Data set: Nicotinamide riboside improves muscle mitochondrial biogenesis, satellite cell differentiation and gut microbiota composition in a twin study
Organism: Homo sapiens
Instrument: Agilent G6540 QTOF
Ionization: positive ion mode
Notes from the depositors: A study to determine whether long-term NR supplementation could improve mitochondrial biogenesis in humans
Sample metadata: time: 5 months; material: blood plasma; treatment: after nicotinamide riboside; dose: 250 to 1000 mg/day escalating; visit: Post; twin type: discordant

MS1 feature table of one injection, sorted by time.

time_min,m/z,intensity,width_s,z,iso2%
3.42,632.420,7.8e2,5,-,-
3.42,1231.861,7.7e2,2,-,-
3.42,91.966,6.4e2,2,-,-
3.42,989.138,6.3e2,4,-,-
3.42,788.273,6.1e2,4,-,-
3.42,860.209,5.7e2,2,-,-
3.42,706.353,5.5e2,3,-,-
3.42,856.210,5.2e2,3,-,-
3.42,780.284,5.1e2,3,-,-
3.42,497.423,4.6e2,7,-,-
3.42,1178.547,4.2e2,2,-,-
3.42,129.102,4.1e2,6,-,-
3.43,260.761,2.4e3,15,-,-
3.43,338.688,2.1e3,15,-,-
3.43,188.826,2.0e3,12,-,-
3.43,334.694,1.9e3,14,-,-
3.43,560.486,1.5e3,6,-,-
3.43,708.349,1.3e3,4,-,-
3.43,1012.068,1.1e3,4,-,-
3.43,710.349,1.1e3,4,-,-
3.43,636.414,1.0e3,4,-,-
3.43,364.341,1.0e3,4,-,-
3.43,488.552,8.3e2,12,-,-
3.43,366.371,7.3e2,3,-,-
3.43,265.154,7.1e2,3,-,-
3.43,782.281,7.0e2,4,-,-
3.43,638.418,6.6e2,4,-,-
3.43,600.472,5.5e2,6,-,-
3.43,266.752,4.8e2,13,-,-
3.43,947.285,4.3e2,4,-,-
3.44,484.555,1.5e3,13,-,-
3.44,412.620,1.5e3,11,-,-
3.44,410.623,1.4e3,12,-,-
3.44,55.990,1.3e3,3,-,-
3.44,562.482,1.3e3,4,-,-
3.44,634.419,1.2e3,6,-,-
3.44,488.548,1.1e3,6,-,-
3.44,408.626,9.7e2,4,-,-
3.44,414.617,8.4e2,4,-,-
3.44,482.557,6.9e2,11,-,-
3.44,712.341,6.7e2,4,-,-
3.44,227.031,5.4e2,10,-,-
3.45,558.488,1.0e3,12,-,-
3.45,191.056,7.9e2,4,-,-
3.45,244.193,7.5e2,3,-,-
3.45,941.286,5.2e2,4,-,-
3.47,203.066,4.4e2,7,-,-
3.50,71.037,6.8e2,6,-,-
3.52,190.823,7.7e2,6,-,-
3.52,219.070,6.2e2,6,-,-
3.52,786.278,3.9e2,4,-,-
3.53,922.010,2.3e3,16,1,-
3.53,336.326,1.3e3,4,-,-
3.53,366.373,1.2e3,6,1,-
3.53,276.196,1.1e3,16,-,-
3.53,340.686,1.0e3,12,-,-
3.53,312.326,8.2e2,23,-,-
3.53,968.212,5.3e2,6,-,-
3.53,258.101,5.1e2,7,-,-
3.53,184.046,4.8e2,8,-,-
3.53,464.191,4.3e2,2,-,-
3.53,620.444,4.1e2,5,-,-
3.54,312.157,1.0e3,8,-,-
3.54,1008.072,9.8e2,7,-,-
3.54,408.178,9.5e2,9,-,-
3.54,391.282,7.3e2,8,-,-
3.54,615.485,6.1e2,9,-,-
3.54,260.071,5.4e2,10,-,-
3.54,996.092,5.0e2,6,-,-
3.54,638.410,4.8e2,3,-,-
3.54,217.002,4.8e2,4,-,-
3.54,782.561,4.3e2,9,-,-
3.54,616.445,4.1e2,9,-,-
3.54,712.341,3.9e2,4,-,-
3.55,376.297,1.9e3,9,-,-
3.55,336.322,1.9e3,10,-,-
3.55,116.891,1.7e3,5,-,-
3.55,496.339,1.3e3,7,-,-
3.55,1006.074,1.1e3,6,-,-
3.55,470.580,1.0e3,9,-,-
3.55,225.035,9.3e2,11,-,-
3.55,468.581,9.3e2,14,-,-
3.55,547.397,6.9e2,9,-,-
3.55,594.161,6.9e2,5,-,-
3.55,1004.081,6.8e2,4,-,-
3.55,166.087,6.2e2,9,-,-
3.55,546.510,5.8e2,9,-,-
3.55,271.971,5.5e2,3,-,-
3.55,415.281,5.4e2,5,-,-
3.55,199.126,5.3e2,5,-,-
3.55,542.514,5.3e2,9,-,-
3.55,292.902,5.0e2,6,-,-
3.55,482.560,4.9e2,5,-,-
3.55,782.570,4.9e2,12,-,-
3.55,564.477,4.8e2,13,-,-
3.55,334.308,4.3e2,4,-,-
3.55,987.143,4.2e2,5,-,-
3.55,1002.078,4.0e2,6,-,-
3.56,285.005,1.4e3,4,-,-
3.56,504.206,6.7e2,4,-,-
3.56,990.099,6.7e2,9,-,-
3.56,101.059,5.5e2,4,-,-
3.56,142.096,5.4e2,6,-,-
3.56,565.562,5.0e2,12,-,-
3.56,620.435,4.8e2,11,-,-
3.56,301.117,4.3e2,4,-,-
3.56,694.368,4.1e2,7,-,-
3.56,187.072,3.9e2,3,-,-
3.57,283.007,1.3e3,5,-,-
3.57,377.325,1.1e3,32,-,-
3.57,322.963,6.5e2,4,-,-
3.57,244.787,6.3e2,20,-,-
3.57,544.512,6.1e2,12,-,-
3.57,759.573,5.1e2,5,1,-
3.57,988.107,5.0e2,8,-,-
3.57,520.337,4.9e2,8,-,-
3.57,601.472,4.7e2,13,-,-
3.57,297.242,4.3e2,11,-,-
3.57,548.507,4.2e2,14,-,-
3.57,863.565,3.9e2,12,-,-
3.58,337.143,1.7e3,11,1,-
3.58,205.126,1.2e3,10,-,-
3.58,346.130,8.4e2,6,-,-
3.58,364.142,8.1e2,6,-,-
3.58,266.106,7.8e2,6,-,-
3.58,675.673,7.0e2,7,-,-
3.58,226.181,6.8e2,4,-,-
3.58,170.854,6.0e2,6,-,-
3.58,396.646,5.9e2,15,-,-
3.58,994.101,5.8e2,6,-,-
3.58,213.198,5.5e2,4,-,-
3.58,525.138,5.5e2,4,-,-
3.58,239.082,5.5e2,5,-,-
3.58,840.644,5.1e2,11,-,-
3.58,322.285,5.0e2,4,-,-
3.58,618.440,4.8e2,13,-,-
3.58,440.383,4.6e2,7,-,-
3.58,354.344,3.8e2,5,-,-
3.59,244.192,8.4e2,7,-,-
3.59,369.383,8.1e2,7,-,-
3.59,384.393,6.4e2,5,-,-
3.59,483.126,6.4e2,9,-,-
3.59,615.085,5.5e2,7,-,-
3.59,228.087,5.1e2,7,-,-
3.59,882.499,4.6e2,5,-,-
3.59,976.123,4.3e2,10,-,-
3.60,244.191,1.1e3,30,-,-
3.60,234.221,9.6e2,5,-,-
3.60,992.098,8.2e2,8,-,-
3.60,453.394,7.6e2,3,-,-
3.60,819.709,7.0e2,14,-,-
3.60,272.233,6.2e2,10,-,-
3.60,344.226,5.6e2,4,-,-
3.60,243.206,5.5e2,7,-,-
3.60,842.634,5.0e2,13,-,-
3.60,473.133,4.5e2,9,-,-
3.60,542.510,4.0e2,7,-,-
3.61,527.434,1.3e3,15,-,-
3.61,758.566,7.6e2,9,-,-
3.61,114.064,6.7e2,12,-,-
3.61,472.574,6.4e2,10,-,-
3.61,800.777,5.7e2,11,-,-
3.61,279.031,4.7e2,10,-,-
3.61,209.163,4.5e2,4,-,-
3.61,410.350,3.9e2,4,-,-
3.61,466.587,3.8e2,11,-,-
3.63,320.717,1.2e3,7,-,-
3.63,322.715,8.6e2,14,-,-
3.63,266.224,6.9e2,10,-,-
3.63,815.716,5.3e2,12,-,-
3.63,821.705,4.6e2,9,-,-
3.63,213.146,4.4e2,3,-,-
3.63,319.281,4.3e2,6,-,-
3.63,347.315,4.1e2,18,-,-
3.63,275.035,4.1e2,6,-,-
3.64,570.457,2.3e3,49,-,-
3.64,383.384,1.6e3,9,-,-
3.64,323.053,1.1e3,5,-,-
3.64,658.509,9.8e2,37,-,-
3.64,470.577,7.8e2,16,-,-
3.64,318.719,5.5e2,18,-,-
3.64,302.124,5.3e2,5,-,-
3.64,392.649,4.6e2,9,-,-
3.64,452.607,4.3e2,16,-,-
3.64,794.786,4.2e2,12,-,-
3.65,122.081,1.3e3,4,-,-
3.65,227.175,1.0e3,16,-,-
3.65,796.784,7.8e2,12,-,-
3.65,157.133,7.6e2,8,-,-
3.65,305.045,7.1e2,6,-,-
3.65,243.136,6.6e2,16,-,-
3.65,251.154,6.5e2,2,-,-
3.65,246.783,6.3e2,10,-,-
3.65,428.384,5.6e2,12,-,-
3.65,708.496,4.1e2,5,-,-
3.65,746.559,4.0e2,28,-,-
3.66,196.023,1.3e3,7,-,-
3.66,394.649,7.7e2,11,-,-
3.66,838.641,7.4e2,8,-,-
3.66,199.064,6.6e2,4,-,-
